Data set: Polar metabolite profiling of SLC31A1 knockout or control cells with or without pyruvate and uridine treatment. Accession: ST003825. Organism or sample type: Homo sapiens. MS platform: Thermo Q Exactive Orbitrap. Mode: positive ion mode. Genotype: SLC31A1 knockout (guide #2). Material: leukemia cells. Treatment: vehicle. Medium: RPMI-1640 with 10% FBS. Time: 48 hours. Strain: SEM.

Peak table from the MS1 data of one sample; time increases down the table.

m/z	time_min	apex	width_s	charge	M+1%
516.152	9.49	2.7e5	10	-	-
399.128	9.49	2.3e5	7	-	-
80.973	9.49	9.2e4	9	-	-
427.104	9.51	3.3e5	9	-	-
389.120	9.51	2.1e5	10	-	-
122.096	9.51	1.8e5	197	-	-
340.027	9.51	9.9e4	31	-	-
482.148	9.51	8.9e4	12	-	-
538.138	9.51	7.9e4	28	-	-
166.026	9.54	3.3e5	16	-	-
222.029	9.54	3.2e5	15	-	-
420.055	9.54	1.0e5	13	-	-
71.072	9.54	8.8e4	16	-	-
403.028	9.54	8.0e4	12	-	-
242.126	9.56	3.8e5	12	-	-
71.073	9.56	3.1e5	12	-	-
80.973	9.56	2.7e5	12	-	-
263.049	9.56	2.0e5	13	-	-
76.458	9.56	1.6e5	7	-	-
435.092	9.56	8.1e4	15	-	-
140.126	9.56	7.7e4	164	-	-
134.045	9.59	3.6e5	13	-	-
660.144	9.59	1.5e5	18	-	-
376.025	9.59	1.3e5	9	-	-
95.060	9.59	1.2e5	18	-	-
76.458	9.59	8.5e4	12	-	-
184.094	9.61	3.5e5	13	-	-
710.112	9.61	3.4e5	15	1	33
463.088	9.61	2.6e5	16	-	-
321.044	9.61	2.4e5	13	-	-
321.053	9.61	2.2e5	16	-	-
306.074	9.61	2.1e5	13	-	-
460.074	9.61	1.8e5	43	-	-
345.104	9.61	1.4e5	15	-	-
194.085	9.61	1.2e5	7	-	-
92.046	9.61	9.3e4	10	-	-
462.092	9.61	8.8e4	15	-	-
556.147	9.61	7.3e4	15	-	-
126.266	9.61	6.6e4	7	-	-
264.047	9.64	2.1e5	15	-	-
187.080	9.64	2.0e5	15	-	-
186.052	9.64	1.6e5	15	-	-
184.029	9.64	1.6e5	12	-	-
298.096	9.64	1.6e5	16	-	-
264.054	9.64	1.3e5	12	-	-
216.087	9.64	1.2e5	19	-	-
272.999	9.64	1.2e5	10	-	-
178.123	9.64	1.0e5	99	-	-
430.090	9.64	9.6e4	19	-	-
132.121	9.64	8.9e4	30	-	-
182.165	9.64	8.6e4	339	-	-
139.050	9.64	7.5e4	106	-	-
184.057	9.66	3.4e5	21	-	-
180.066	9.66	1.8e5	21	-	-
196.060	9.66	1.7e5	47	-	-
368.117	9.66	1.5e5	45	-	-
251.185	9.66	9.6e4	206	-	-
214.091	9.66	9.1e4	103	-	-
89.071	9.66	7.7e4	10	-	-
445.977	9.66	7.3e4	33	-	-
394.104	9.69	1.4e5	19	-	-
336.139	9.69	1.2e5	15	-	-
245.076	9.69	8.9e4	34	-	-
305.086	9.69	7.4e4	10	-	-
158.154	9.71	3.2e5	354	-	-
378.067	9.71	2.4e5	10	-	-
195.003	9.71	2.0e5	10	-	-
414.123	9.71	1.4e5	18	-	-
148.067	9.71	1.3e5	18	-	-
250.998	9.71	1.0e5	6	-	-
258.080	9.71	9.4e4	13	-	-
364.072	9.71	7.6e4	10	-	-
398.127	9.71	6.6e4	75	-	-
124.997	9.71	6.0e4	7	-	-
140.011	9.73	3.3e5	13	-	-
356.086	9.73	2.7e5	10	-	-
429.058	9.73	1.7e5	15	-	-
172.072	9.73	1.7e5	28	-	-
339.069	9.73	1.2e5	33	-	-
72.044	9.73	8.9e4	6	-	-
311.107	9.73	8.9e4	40	-	-
184.041	9.73	6.1e4	7	-	-
84.064	9.73	5.8e4	15	-	-
407.117	9.73	4.9e4	13	-	-
303.081	9.76	4.2e5	18	-	-
166.063	9.76	2.8e5	16	-	-
102.128	9.76	1.8e5	210	-	-
308.097	9.76	1.6e5	24	-	-
190.071	9.76	1.2e5	21	-	-
269.099	9.76	1.1e5	227	-	-
166.013	9.76	1.0e5	6	-	-
359.107	9.76	9.7e4	36	-	-
215.102	9.76	9.5e4	21	-	-
362.107	9.76	9.2e4	31	-	-
165.114	9.76	7.4e4	128	-	-
140.034	9.76	6.2e4	16	-	-
932.095	9.78	2.2e5	10	1	53
128.143	9.78	1.8e5	72	-	-
331.065	9.78	1.0e5	25	-	-
305.097	9.78	9.3e4	74	-	-
431.092	9.78	8.9e4	19	-	-
137.071	9.78	7.9e4	48	-	-
331.076	9.78	5.5e4	18	-	-
363.052	9.78	5.3e4	6	-	-
162.055	9.81	1.8e5	37	-	-
600.049	9.81	1.6e5	12	-	-
277.055	9.81	1.5e5	15	-	-
380.117	9.81	1.2e5	72	-	-
222.097	9.81	1.1e5	39	-	-
449.103	9.81	9.7e4	19	-	-
256.106	9.81	7.2e4	9	-	-
433.329	9.81	7.1e4	483	-	-
382.133	9.81	6.9e4	16	-	-
127.039	9.81	6.1e4	89	-	-
332.096	9.81	5.7e4	33	-	-
75.055	9.81	5.1e4	10	-	-
212.055	9.83	3.4e5	16	-	-
113.107	9.83	3.0e5	504	-	-
72.044	9.83	1.7e5	7	-	-
97.028	9.83	1.5e5	16	-	-
235.056	9.83	1.2e5	16	-	-
182.045	9.83	1.0e5	12	-	-
576.175	9.83	1.0e5	16	-	-
574.159	9.83	9.2e4	41	-	-
404.128	9.83	8.8e4	63	-	-
126.055	9.83	7.7e4	39	-	-
228.050	9.83	6.7e4	10	-	-
302.087	9.83	6.1e4	10	-	-
168.085	9.83	6.1e4	10	-	-
192.086	9.83	5.4e4	13	-	-
107.008	9.83	5.0e4	7	-	-
642.029	9.86	3.5e5	12	-	-
509.042	9.86	2.0e5	13	-	-
877.038	9.86	1.6e5	18	-	-
276.118	9.86	1.5e5	22	-	-
597.999	9.86	1.5e5	22	-	-
296.130	9.86	1.1e5	87	-	-
205.082	9.86	1.1e5	19	-	-
259.092	9.86	1.0e5	45	-	-
160.060	9.86	1.0e5	89	-	-
194.045	9.86	8.4e4	24	-	-
202.071	9.86	8.3e4	36	-	-
97.027	9.86	8.3e4	16	-	-
142.050	9.86	8.0e4	28	-	-
341.096	9.86	6.1e4	13	-	-
227.066	9.86	5.8e4	22	-	-
189.087	9.86	4.1e4	12	-	-
347.096	9.88	2.7e5	13	-	-
277.150	9.88	1.8e5	13	-	-
273.119	9.88	1.8e5	31	-	-
112.039	9.88	1.6e5	60	-	-
752.063	9.88	1.3e5	12	-	-
489.114	9.88	1.3e5	9	-	-
315.058	9.88	1.3e5	12	-	-
593.099	9.88	1.2e5	9	-	-
660.041	9.88	1.1e5	9	-	-
262.092	9.88	7.3e4	31	-	-
188.092	9.88	6.6e4	42	-	-
384.093	9.88	6.5e4	9	-	-
193.054	9.88	5.5e4	10	-	-
625.111	9.91	2.9e5	12	1	30
72.044	9.91	1.8e5	9	-	-
194.118	9.91	1.4e5	482	-	-
773.144	9.91	1.3e5	7	-	-
422.035	9.91	1.1e5	9	-	-
352.123	9.91	1.0e5	16	-	-
212.043	9.91	7.7e4	9	-	-
178.071	9.91	7.6e4	30	-	-
161.165	9.91	6.1e4	115	-	-
433.108	9.91	6.0e4	24	-	-
234.097	9.91	5.3e4	10	-	-
460.203	9.91	4.8e4	10	-	-
138.055	9.93	2.9e5	19	-	-
167.068	9.93	2.7e5	15	-	-
166.080	9.93	1.9e5	15	-	-
450.004	9.93	1.5e5	15	-	-
203.102	9.93	1.5e5	10	-	-
447.071	9.93	1.4e5	31	-	-
602.155	9.93	1.3e5	25	-	-
405.008	9.93	9.9e4	12	-	-
166.060	9.93	8.7e4	30	-	-
280.136	9.93	8.3e4	198	-	-
365.105	9.93	8.0e4	27	-	-
163.133	9.93	6.2e4	39	-	-
212.103	9.93	5.8e4	7	-	-
234.108	9.96	1.9e5	19	-	-
630.066	9.96	1.7e5	13	-	-
506.013	9.96	1.6e5	16	-	-
260.053	9.96	1.3e5	9	-	-
255.064	9.96	9.1e4	12	-	-
365.119	9.96	7.7e4	22	-	-
309.226	9.96	7.1e4	105	-	-
351.091	9.96	7.1e4	60	-	-
121.069	9.96	5.1e4	7	-	-
163.071	9.96	5.0e4	10	-	-
233.065	9.98	3.5e5	12	-	-
190.107	9.98	1.1e5	368	-	-
324.058	9.98	8.2e4	10	-	-
425.128	9.98	7.5e4	28	-	-
197.045	9.98	7.4e4	20	-	-
